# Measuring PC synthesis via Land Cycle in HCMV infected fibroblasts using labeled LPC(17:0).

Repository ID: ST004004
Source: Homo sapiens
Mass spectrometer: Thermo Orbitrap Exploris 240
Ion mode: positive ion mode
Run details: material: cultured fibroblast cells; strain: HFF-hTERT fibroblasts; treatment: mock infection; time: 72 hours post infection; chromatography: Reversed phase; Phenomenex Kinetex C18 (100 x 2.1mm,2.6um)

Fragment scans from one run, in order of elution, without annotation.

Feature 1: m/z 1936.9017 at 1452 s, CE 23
dominant (20-100%): m/z 1443.517, 823.988, 716.697, 445.274, 352.695, 340.857, 318.462, 180.373, 169.679

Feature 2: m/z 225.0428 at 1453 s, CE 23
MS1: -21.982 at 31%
dominant (20-100%): m/z 225.044, 160.864, 131.908

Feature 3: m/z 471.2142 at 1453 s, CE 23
dominant (20-100%): m/z 471.213, 459.950, 439.993, 352.992, 249.254, 90.975
intermediate (5-20%): m/z 319.374, 155.905

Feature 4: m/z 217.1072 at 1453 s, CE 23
dominant (20-100%): m/z 217.106, 73.917

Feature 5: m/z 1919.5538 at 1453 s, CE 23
dominant (20-100%): m/z 1864.773, 1238.774, 1168.652, 958.409, 951.082, 532.335, 317.960, 221.517

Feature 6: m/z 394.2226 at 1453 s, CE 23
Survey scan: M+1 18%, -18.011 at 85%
dominant (20-100%): m/z 320.259, 245.854, 242.095, 218.844, 210.800, 130.863, 67.880

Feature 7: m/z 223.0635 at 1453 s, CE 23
dominant (20-100%): m/z 223.064, 189.828
intermediate (5-20%): m/z 106.895, 53.941

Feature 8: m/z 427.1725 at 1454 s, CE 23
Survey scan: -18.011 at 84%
dominant (20-100%): m/z 427.172
intermediate (5-20%): m/z 113.919, 80.110, 75.002, 70.984, 50.901

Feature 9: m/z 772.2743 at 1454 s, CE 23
dominant (20-100%): m/z 457.783, 430.283, 422.128, 239.097, 202.089, 180.052, 88.978, 80.948

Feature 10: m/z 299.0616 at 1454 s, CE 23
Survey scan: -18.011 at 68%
dominant (20-100%): m/z 299.062, 264.854, 225.128, 105.998, 73.996

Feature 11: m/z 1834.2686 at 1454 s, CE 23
dominant (20-100%): m/z 451.148, 362.680, 355.234

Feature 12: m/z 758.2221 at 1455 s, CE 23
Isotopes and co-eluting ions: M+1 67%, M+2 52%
dominant (20-100%): m/z 503.107, 429.089, 415.037, 359.028, 355.070, 299.062, 281.051, 239.095
intermediate (5-20%): m/z 758.220, 341.018, 295.103, 221.085, 167.056, 149.045

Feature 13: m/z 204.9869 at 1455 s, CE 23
dominant (20-100%): m/z 204.987, 202.089
intermediate (5-20%): m/z 113.912, 100.035, 98.043, 89.011, 51.926, 47.047

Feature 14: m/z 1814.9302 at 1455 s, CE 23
dominant (20-100%): m/z 813.551, 464.772, 367.162, 200.061, 189.085, 152.131

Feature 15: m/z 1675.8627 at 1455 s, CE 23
dominant (20-100%): m/z 637.766, 571.557, 345.028, 258.430, 192.461

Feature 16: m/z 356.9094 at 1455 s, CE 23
dominant (20-100%): m/z 287.007, 267.110, 221.863

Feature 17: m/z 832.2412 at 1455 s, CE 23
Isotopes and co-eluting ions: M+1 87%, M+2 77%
dominant (20-100%): m/z 355.069, 299.061
intermediate (5-20%): m/z 635.057, 429.087, 415.036, 359.028, 290.883, 281.052, 237.928, 221.085, 154.996, 153.913, 149.044, 101.925

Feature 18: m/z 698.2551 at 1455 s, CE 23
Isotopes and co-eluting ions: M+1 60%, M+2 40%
dominant (20-100%): m/z 534.066, 527.533, 370.952, 369.121, 311.262, 295.102, 255.823, 239.095

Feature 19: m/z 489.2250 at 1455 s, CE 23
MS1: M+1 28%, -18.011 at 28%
dominant (20-100%): m/z 489.225
intermediate (5-20%): m/z 391.698, 329.895, 228.928, 171.196, 152.029

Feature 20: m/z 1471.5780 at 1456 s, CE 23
dominant (20-100%): m/z 1262.058, 984.258, 616.167, 335.074, 197.939

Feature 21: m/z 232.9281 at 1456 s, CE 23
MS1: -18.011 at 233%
dominant (20-100%): m/z 232.929, 151.008, 71.934

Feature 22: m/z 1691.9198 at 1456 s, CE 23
dominant (20-100%): m/z 1398.569, 1158.845, 745.753, 405.853, 398.117, 244.322

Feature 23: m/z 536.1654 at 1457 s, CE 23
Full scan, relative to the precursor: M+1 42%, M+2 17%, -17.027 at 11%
dominant (20-100%): m/z 503.108, 446.714, 415.037, 299.061, 281.052, 187.778, 163.814, 161.168

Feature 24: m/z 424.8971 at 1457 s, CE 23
dominant (20-100%): m/z 358.854, 262.002, 187.105, 173.904, 150.099, 103.888, 53.954

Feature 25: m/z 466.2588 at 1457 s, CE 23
dominant (20-100%): m/z 355.966, 251.166, 154.164, 143.182, 134.844, 57.910

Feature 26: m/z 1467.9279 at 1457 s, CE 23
dominant (20-100%): m/z 1201.131, 1022.033, 951.932, 864.075, 766.498, 247.930, 202.089

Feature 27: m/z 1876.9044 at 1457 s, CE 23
dominant (20-100%): m/z 1500.327, 1262.776, 484.116, 461.082, 359.226, 352.844, 271.141, 261.654, 259.967, 244.673

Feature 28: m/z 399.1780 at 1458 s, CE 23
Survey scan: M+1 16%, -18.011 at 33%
dominant (20-100%): m/z 399.177
minor (0-5%): m/z 367.217, 185.722, 114.533, 103.420, 92.794, 82.825, 81.303, 80.661, 64.031, 61.777

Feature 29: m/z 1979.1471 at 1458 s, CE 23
dominant (20-100%): m/z 1388.806, 1130.518, 720.802, 691.051, 527.952, 364.290, 352.842, 324.194, 309.531, 162.710

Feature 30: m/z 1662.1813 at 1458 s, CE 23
dominant (20-100%): m/z 1408.593, 1145.037, 1076.087, 1036.564, 518.859, 508.567, 335.910, 295.541, 259.254, 240.758, 234.991

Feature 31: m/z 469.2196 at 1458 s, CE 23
dominant (20-100%): m/z 469.218, 373.817, 245.830, 66.086
intermediate (5-20%): m/z 368.175, 205.764, 92.035, 82.114, 57.062

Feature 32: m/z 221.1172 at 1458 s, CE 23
dominant (20-100%): m/z 221.117, 90.977
intermediate (5-20%): m/z 202.066, 200.037, 124.047, 61.910

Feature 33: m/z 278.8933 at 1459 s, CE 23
dominant (20-100%): m/z 265.550, 205.499, 196.725, 145.304, 112.540, 92.671, 80.948, 63.303

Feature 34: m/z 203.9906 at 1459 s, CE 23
dominant (20-100%): m/z 203.990
intermediate (5-20%): m/z 166.122, 69.976

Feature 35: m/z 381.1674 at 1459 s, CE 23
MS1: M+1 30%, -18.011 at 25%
dominant (20-100%): m/z 381.167
intermediate (5-20%): m/z 294.084, 210.774, 202.089, 159.858, 118.938

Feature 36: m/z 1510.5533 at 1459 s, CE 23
dominant (20-100%): m/z 1235.513, 1126.857, 612.402, 506.061, 359.476, 297.998, 202.089, 192.877, 183.436, 159.596

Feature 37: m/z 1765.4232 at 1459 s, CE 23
dominant (20-100%): m/z 429.471, 419.121, 236.698, 152.511

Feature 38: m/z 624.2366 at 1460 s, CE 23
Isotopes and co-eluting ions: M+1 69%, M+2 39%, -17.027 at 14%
dominant (20-100%): m/z 583.516, 551.229, 510.810, 469.090, 415.421, 410.885, 369.121, 306.691, 255.321, 243.959, 239.096, 174.168, 140.973, 67.013

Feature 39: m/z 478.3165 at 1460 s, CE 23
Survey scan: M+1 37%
dominant (20-100%): m/z 236.869, 205.032, 204.203, 202.089, 202.066, 135.160, 95.872, 61.972

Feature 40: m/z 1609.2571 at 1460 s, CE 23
dominant (20-100%): m/z 1594.579, 1219.034, 1187.276, 931.881, 729.148, 447.296, 300.490, 217.573, 214.531

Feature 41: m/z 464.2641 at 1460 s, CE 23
dominant (20-100%): m/z 402.741, 264.324, 165.213, 156.900, 155.894, 131.029, 59.962

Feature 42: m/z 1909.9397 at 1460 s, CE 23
dominant (20-100%): m/z 1759.783, 1185.926, 741.272, 671.664, 655.835, 447.850, 402.449, 295.616, 153.099

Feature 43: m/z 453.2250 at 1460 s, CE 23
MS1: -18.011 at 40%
dominant (20-100%): m/z 453.225, 174.956, 74.966, 64.978
intermediate (5-20%): m/z 89.103

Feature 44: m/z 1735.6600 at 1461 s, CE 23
dominant (20-100%): m/z 1166.187, 712.439, 362.669, 202.089, 154.270

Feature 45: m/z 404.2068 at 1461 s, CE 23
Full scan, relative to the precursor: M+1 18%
dominant (20-100%): m/z 311.838, 185.125, 96.933, 85.905, 59.026, 53.061, 50.983

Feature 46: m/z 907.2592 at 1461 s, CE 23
dominant (20-100%): m/z 607.820, 325.873, 288.863, 202.089, 96.951

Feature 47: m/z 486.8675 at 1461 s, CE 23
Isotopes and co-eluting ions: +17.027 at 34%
dominant (20-100%): m/z 351.826, 203.944, 196.135, 155.847, 82.991, 81.042, 72.042, 66.009

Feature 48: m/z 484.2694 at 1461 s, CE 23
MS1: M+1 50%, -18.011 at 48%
dominant (20-100%): m/z 484.275, 348.807, 113.619, 97.169, 85.659, 84.344, 78.785, 73.295, 71.022, 63.322, 54.219, 53.890

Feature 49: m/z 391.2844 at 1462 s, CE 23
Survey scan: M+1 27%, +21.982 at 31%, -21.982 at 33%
dominant (20-100%): m/z 340.958, 295.511, 195.813, 156.225, 112.708, 112.242, 83.416, 79.595, 77.734, 52.334, 52.111

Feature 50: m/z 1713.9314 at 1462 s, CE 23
dominant (20-100%): m/z 1486.481, 998.119, 941.140, 489.828, 212.168, 182.180

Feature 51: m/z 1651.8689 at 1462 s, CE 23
dominant (20-100%): m/z 960.091, 952.101, 951.187, 825.342, 514.671, 458.933, 278.338

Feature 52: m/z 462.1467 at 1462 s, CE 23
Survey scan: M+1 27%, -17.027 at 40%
dominant (20-100%): m/z 425.035, 301.744, 85.056, 77.971

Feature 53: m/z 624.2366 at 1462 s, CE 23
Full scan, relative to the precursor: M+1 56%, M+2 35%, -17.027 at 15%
dominant (20-100%): m/z 341.987, 229.273, 149.578, 146.467, 141.245, 120.677, 116.641, 100.293, 97.468, 88.978, 78.374

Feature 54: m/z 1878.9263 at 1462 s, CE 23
dominant (20-100%): m/z 1674.746, 1438.227, 971.569, 663.129, 492.798, 267.758, 259.372, 203.601, 194.313, 187.643, 178.235

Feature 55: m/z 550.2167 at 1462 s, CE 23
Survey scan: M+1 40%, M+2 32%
dominant (20-100%): m/z 521.951, 147.689, 118.875, 88.165, 74.197, 72.226

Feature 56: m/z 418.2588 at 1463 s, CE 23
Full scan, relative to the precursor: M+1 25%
dominant (20-100%): m/z 202.089, 170.824, 91.233, 91.139, 86.206

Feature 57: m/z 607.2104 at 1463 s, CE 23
dominant (20-100%): m/z 365.849, 249.252, 237.156, 229.110, 228.942, 214.933, 202.089, 202.066, 153.002, 147.173, 96.901

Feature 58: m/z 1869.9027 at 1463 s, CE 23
dominant (20-100%): m/z 994.512, 795.648, 706.016, 571.885, 446.967, 396.792, 390.820, 185.091, 184.143, 158.996

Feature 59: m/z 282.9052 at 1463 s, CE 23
dominant (20-100%): m/z 217.059, 216.100, 151.986, 131.100, 125.150

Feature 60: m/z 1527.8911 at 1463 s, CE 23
dominant (20-100%): m/z 1414.256, 1007.823, 530.167, 491.477, 490.846, 314.809, 303.635, 289.511, 207.985, 202.089, 158.044

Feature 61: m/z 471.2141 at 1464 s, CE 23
dominant (20-100%): m/z 471.213, 354.811, 92.051, 91.890, 51.987

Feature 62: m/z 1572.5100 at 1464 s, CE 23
dominant (20-100%): m/z 802.812, 379.405, 241.901, 224.639, 202.089, 166.258

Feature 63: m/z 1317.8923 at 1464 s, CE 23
dominant (20-100%): m/z 1118.707, 855.360, 448.375, 390.737, 341.117, 216.759, 202.089, 193.938

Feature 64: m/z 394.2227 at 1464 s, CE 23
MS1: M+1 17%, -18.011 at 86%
dominant (20-100%): m/z 341.265, 301.177, 234.126, 173.802, 114.859

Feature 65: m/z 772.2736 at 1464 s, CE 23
dominant (20-100%): m/z 709.754, 579.555, 574.854, 434.111, 241.977, 239.095, 155.873, 146.079

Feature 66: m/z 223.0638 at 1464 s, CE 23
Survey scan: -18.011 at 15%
dominant (20-100%): m/z 223.064
intermediate (5-20%): m/z 192.174, 185.132, 112.846, 95.898, 85.033

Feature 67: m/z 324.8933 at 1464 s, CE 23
dominant (20-100%): m/z 316.269, 298.214, 262.547, 139.841, 113.515, 83.674, 73.431, 71.808, 55.153

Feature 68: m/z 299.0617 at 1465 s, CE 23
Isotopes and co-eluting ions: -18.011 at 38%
dominant (20-100%): m/z 299.062, 144.989, 107.973, 57.971, 50.038

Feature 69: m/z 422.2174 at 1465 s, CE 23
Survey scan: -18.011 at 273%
dominant (20-100%): m/z 309.724, 206.835, 184.874, 155.006, 89.056, 77.947

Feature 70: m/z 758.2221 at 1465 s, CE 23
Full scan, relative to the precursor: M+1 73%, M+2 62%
dominant (20-100%): m/z 503.107, 429.088, 415.036, 359.029, 355.070, 299.061, 281.051
intermediate (5-20%): m/z 341.018, 295.102, 239.095, 225.043, 221.085, 167.056, 149.045

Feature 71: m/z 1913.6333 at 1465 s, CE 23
dominant (20-100%): m/z 1486.950, 1309.544, 1221.419, 653.112, 567.241, 284.253, 246.256, 245.420, 218.012, 163.272, 157.068

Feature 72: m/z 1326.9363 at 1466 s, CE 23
dominant (20-100%): m/z 1064.822, 908.424, 849.461, 302.723, 277.729, 275.899

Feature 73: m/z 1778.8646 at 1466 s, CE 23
dominant (20-100%): m/z 1234.084, 714.596, 623.326, 515.605, 504.847, 390.234, 355.391, 202.066, 192.481

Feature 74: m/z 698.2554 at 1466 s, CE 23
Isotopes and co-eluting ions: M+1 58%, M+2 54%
dominant (20-100%): m/z 437.224, 369.123, 307.310, 295.103, 281.318, 241.053, 239.095, 221.083, 131.827

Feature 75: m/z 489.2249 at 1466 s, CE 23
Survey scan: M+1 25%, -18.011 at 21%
dominant (20-100%): m/z 489.226
intermediate (5-20%): m/z 179.118, 129.127, 60.986

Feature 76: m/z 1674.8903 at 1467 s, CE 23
dominant (20-100%): m/z 1655.428, 1470.335, 1451.275, 867.074, 597.190, 193.403

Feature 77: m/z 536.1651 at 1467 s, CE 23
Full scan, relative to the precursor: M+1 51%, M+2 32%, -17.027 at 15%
dominant (20-100%): m/z 517.083, 387.929, 363.806, 341.792, 311.310, 302.761, 299.062, 281.051, 144.860, 77.081, 67.021

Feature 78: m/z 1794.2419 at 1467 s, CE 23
dominant (20-100%): m/z 1031.635, 918.992, 734.484, 717.542, 595.324, 333.801, 304.133, 303.993, 299.860, 166.967, 158.752

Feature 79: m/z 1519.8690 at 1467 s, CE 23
dominant (20-100%): m/z 1476.088, 1106.162, 1022.897, 989.617, 738.558, 693.907, 576.965, 463.684, 390.351, 255.454, 198.848, 185.573, 163.797

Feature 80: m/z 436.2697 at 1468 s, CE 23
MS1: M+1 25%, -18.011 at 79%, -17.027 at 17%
dominant (20-100%): m/z 244.864, 191.093, 88.023, 78.092

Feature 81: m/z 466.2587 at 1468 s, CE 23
dominant (20-100%): m/z 406.601, 191.779, 97.226, 95.940, 95.412, 79.008, 66.808, 53.150

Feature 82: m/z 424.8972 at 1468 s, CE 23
dominant (20-100%): m/z 302.689, 289.308, 268.160, 98.012, 62.965

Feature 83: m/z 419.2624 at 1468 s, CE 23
dominant (20-100%): m/z 394.994, 356.163, 185.809, 171.890, 102.027, 72.038, 67.984

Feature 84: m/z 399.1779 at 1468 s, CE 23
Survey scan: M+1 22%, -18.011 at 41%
dominant (20-100%): m/z 399.178
minor (0-5%): m/z 291.823, 131.022, 119.128, 118.090

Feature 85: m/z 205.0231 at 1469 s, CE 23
dominant (20-100%): m/z 205.023, 88.978
intermediate (5-20%): m/z 117.532, 91.638, 82.829, 54.711, 52.628

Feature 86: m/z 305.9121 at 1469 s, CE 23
dominant (20-100%): m/z 138.964, 113.015, 95.980, 93.015, 72.897

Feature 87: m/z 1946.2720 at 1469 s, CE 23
dominant (20-100%): m/z 1022.581, 837.324, 709.226, 701.710, 623.812, 584.961, 452.021, 427.309, 376.178, 251.405, 232.739

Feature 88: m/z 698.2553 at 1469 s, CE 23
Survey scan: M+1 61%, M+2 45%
dominant (20-100%): m/z 694.030, 302.190, 225.933, 74.812

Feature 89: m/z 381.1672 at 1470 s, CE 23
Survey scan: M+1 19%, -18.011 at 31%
dominant (20-100%): m/z 381.167
intermediate (5-20%): m/z 343.712, 249.224, 50.014

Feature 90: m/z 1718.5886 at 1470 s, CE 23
dominant (20-100%): m/z 998.309, 648.695, 646.370, 483.306, 439.715, 353.722, 317.023, 225.198, 195.995

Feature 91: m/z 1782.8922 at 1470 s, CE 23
dominant (20-100%): m/z 1780.428, 1073.779, 563.924, 465.657, 463.342, 383.641, 349.664, 271.791, 235.485, 214.625, 201.793, 180.504, 167.335, 151.141
